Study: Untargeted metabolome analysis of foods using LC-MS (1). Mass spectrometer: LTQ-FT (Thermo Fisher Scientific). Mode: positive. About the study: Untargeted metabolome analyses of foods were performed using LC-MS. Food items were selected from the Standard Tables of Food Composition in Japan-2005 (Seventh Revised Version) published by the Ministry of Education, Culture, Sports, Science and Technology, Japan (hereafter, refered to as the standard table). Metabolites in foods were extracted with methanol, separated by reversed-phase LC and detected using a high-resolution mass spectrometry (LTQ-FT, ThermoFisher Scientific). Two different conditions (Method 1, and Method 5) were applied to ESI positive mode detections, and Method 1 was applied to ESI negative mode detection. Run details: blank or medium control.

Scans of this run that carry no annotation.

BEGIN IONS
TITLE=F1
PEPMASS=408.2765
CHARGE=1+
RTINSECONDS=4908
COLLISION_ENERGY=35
390.383 100
341.345 66
323.339 42
143.112 30
373.281 21
391.035 18
366.399 18
358.749 17
158.953 13
169.140 12
359.436 11
378.373 11
261.138 10
284.232 10
END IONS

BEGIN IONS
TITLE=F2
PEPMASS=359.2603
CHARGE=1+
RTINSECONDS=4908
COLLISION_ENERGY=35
342.244 100
343.014 24
329.039 22
324.693 18
311.170 16
251.128 15
177.182 13
247.291 12
197.045 11
235.258 11
272.038 9
253.179 9
275.220 9
210.892 8
END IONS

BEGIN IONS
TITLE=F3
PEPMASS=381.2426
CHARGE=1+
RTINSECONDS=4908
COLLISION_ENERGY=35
363.276 100
339.761 6
321.283 6
345.418 5
364.332 5
223.177 4
201.186 4
337.153 4
340.743 4
282.816 4
323.058 4
END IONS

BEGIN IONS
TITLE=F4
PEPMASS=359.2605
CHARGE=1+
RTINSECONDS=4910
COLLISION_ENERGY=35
341.241 100
251.251 27
314.841 12
265.269 11
247.226 5
END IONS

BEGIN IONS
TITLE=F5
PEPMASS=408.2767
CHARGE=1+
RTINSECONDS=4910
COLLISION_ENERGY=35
390.395 100
373.023 55
391.101 29
359.232 17
347.409 17
367.381 15
134.903 12
354.837 11
227.233 11
314.317 11
357.944 7
217.184 7
249.195 6
197.221 6
END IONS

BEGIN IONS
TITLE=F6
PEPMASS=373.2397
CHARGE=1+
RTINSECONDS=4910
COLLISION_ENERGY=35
355.331 100
279.239 63
281.162 33
337.340 25
143.134 11
172.846 10
301.371 10
265.184 10
185.236 9
284.989 9
271.135 8
354.701 8
339.341 8
327.035 8
END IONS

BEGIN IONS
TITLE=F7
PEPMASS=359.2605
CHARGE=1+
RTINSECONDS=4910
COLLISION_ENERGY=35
342.286 100
329.019 28
343.019 26
293.188 18
275.225 16
310.874 16
315.361 13
238.886 12
265.901 11
219.169 10
151.157 10
109.028 9
325.193 9
252.223 8
END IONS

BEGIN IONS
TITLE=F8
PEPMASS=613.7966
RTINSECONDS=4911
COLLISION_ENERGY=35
596.197 100
399.461 15
183.063 14
408.890 9
344.242 9
528.577 9
519.056 8
372.280 8
582.962 8
324.123 6
490.257 6
341.263 5
407.438 4
402.281 4
END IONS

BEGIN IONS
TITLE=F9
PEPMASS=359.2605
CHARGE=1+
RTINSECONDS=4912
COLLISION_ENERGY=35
340.683 100
251.283 36
265.306 14
323.336 7
101.960 4
309.798 3
END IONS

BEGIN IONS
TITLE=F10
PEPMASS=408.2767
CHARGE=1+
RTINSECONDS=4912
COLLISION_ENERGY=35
270.859 100
243.290 86
390.192 79
323.299 29
193.104 20
359.112 19
231.167 15
373.052 15
320.247 12
391.376 10
END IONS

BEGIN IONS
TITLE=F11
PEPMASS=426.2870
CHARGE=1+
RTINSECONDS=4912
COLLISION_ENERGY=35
408.221 100
340.319 33
380.261 24
159.002 21
321.248 18
237.284 17
147.044 15
341.897 11
257.222 10
284.179 10
408.972 9
281.230 7
367.288 7
289.209 4
END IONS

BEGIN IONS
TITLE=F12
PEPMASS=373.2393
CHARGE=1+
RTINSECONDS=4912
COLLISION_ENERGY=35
355.198 100
279.245 59
173.154 11
332.335 10
241.230 9
193.231 9
306.997 8
355.825 7
215.220 6
239.247 6
345.198 6
211.124 5
261.115 5
326.241 5
END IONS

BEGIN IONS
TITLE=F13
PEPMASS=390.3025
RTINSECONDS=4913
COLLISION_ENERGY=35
341.248 100
358.974 9
END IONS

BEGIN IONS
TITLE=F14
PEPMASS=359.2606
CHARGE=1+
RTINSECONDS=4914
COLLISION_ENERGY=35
341.305 100
251.160 18
265.310 12
323.319 5
247.227 4
END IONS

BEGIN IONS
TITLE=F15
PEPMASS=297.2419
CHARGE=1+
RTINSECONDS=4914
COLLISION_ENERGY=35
279.190 100
239.107 13
237.165 8
261.224 8
197.185 5
168.976 4
221.271 4
183.127 3
211.108 3
148.920 3
END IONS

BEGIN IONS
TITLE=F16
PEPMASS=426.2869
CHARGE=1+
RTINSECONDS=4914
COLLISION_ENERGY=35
408.305 100
384.773 35
392.315 23
417.812 23
366.300 21
401.045 15
338.141 15
157.178 15
409.345 13
309.899 12
356.231 9
314.023 9
390.258 7
135.054 6
END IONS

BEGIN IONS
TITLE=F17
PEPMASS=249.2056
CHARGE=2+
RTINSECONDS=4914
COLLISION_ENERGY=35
172.993 100
114.855 27
230.940 11
174.856 8
116.949 8
100.660 4
192.974 3
END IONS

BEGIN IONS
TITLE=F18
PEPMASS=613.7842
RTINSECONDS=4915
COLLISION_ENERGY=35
596.272 100
532.305 49
567.898 35
355.141 31
552.488 26
543.185 25
559.351 23
395.331 19
551.874 16
447.037 16
577.408 15
533.284 14
550.006 13
437.473 13
END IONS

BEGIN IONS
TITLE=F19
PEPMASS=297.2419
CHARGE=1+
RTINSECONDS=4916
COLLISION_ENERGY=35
279.226 100
239.054 13
197.035 8
261.229 4
225.242 3
END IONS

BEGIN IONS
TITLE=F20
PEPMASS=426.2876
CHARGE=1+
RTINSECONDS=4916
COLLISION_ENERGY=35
408.099 100
409.251 16
395.110 11
411.208 8
314.774 6
295.775 5
343.662 5
339.372 5
130.977 5
385.468 4
255.110 4
307.966 4
221.226 4
263.153 4
END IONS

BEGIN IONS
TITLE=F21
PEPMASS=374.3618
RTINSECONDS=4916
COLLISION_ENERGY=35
326.372 100
356.377 64
121.937 7
357.074 7
299.277 4
END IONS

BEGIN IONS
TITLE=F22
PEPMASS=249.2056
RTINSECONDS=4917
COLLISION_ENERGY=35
172.878 100
231.142 19
174.858 9
116.936 9
190.919 4
147.121 4
171.198 3
END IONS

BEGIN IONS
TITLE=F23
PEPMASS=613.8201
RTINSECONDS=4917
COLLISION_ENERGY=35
596.276 100
595.310 43
351.033 40
539.298 36
402.030 30
555.878 23
575.855 22
255.072 21
426.430 21
310.269 19
421.327 17
310.980 15
247.025 15
235.128 14
END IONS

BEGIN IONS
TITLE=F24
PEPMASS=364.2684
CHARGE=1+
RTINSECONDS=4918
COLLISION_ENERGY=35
346.140 100
328.870 33
151.131 20
277.234 20
219.178 19
168.868 17
347.363 14
331.968 12
294.187 11
149.137 11
140.998 11
269.916 10
318.338 7
315.277 6
END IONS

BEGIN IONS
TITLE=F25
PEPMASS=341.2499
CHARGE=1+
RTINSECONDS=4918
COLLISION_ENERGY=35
325.232 100
307.343 7
294.096 4
END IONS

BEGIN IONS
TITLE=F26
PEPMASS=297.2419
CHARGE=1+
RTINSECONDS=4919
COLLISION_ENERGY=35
279.187 100
239.185 14
197.149 9
251.036 5
255.237 4
153.101 4
261.242 4
225.172 3
237.273 3
221.031 3
123.147 3
199.141 3
END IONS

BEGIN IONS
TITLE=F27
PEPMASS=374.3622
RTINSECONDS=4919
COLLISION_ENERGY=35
356.379 100
338.344 17
123.034 11
227.101 11
294.354 11
183.229 7
162.061 7
308.756 6
330.328 5
153.149 5
221.010 5
307.180 5
218.032 5
296.725 4
END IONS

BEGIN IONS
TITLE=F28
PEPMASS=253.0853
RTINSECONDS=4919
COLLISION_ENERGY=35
197.245 100
217.255 96
235.102 88
151.027 68
210.866 53
168.815 43
240.883 42
195.120 17
147.112 14
155.071 10
122.861 10
131.105 8
END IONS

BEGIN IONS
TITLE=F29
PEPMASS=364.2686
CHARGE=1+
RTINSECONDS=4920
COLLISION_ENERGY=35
346.038 100
277.928 51
323.037 48
223.202 43
200.951 41
177.062 40
279.007 27
164.895 22
237.138 20
296.344 19
211.245 19
166.970 19
329.063 18
354.905 18
END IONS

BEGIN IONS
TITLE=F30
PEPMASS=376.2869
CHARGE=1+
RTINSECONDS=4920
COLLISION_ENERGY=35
341.353 100
358.689 79
326.678 31
345.064 20
359.367 15
239.180 10
263.249 8
196.911 8
186.955 7
339.658 6
206.051 6
199.085 5
331.342 5
329.301 5
END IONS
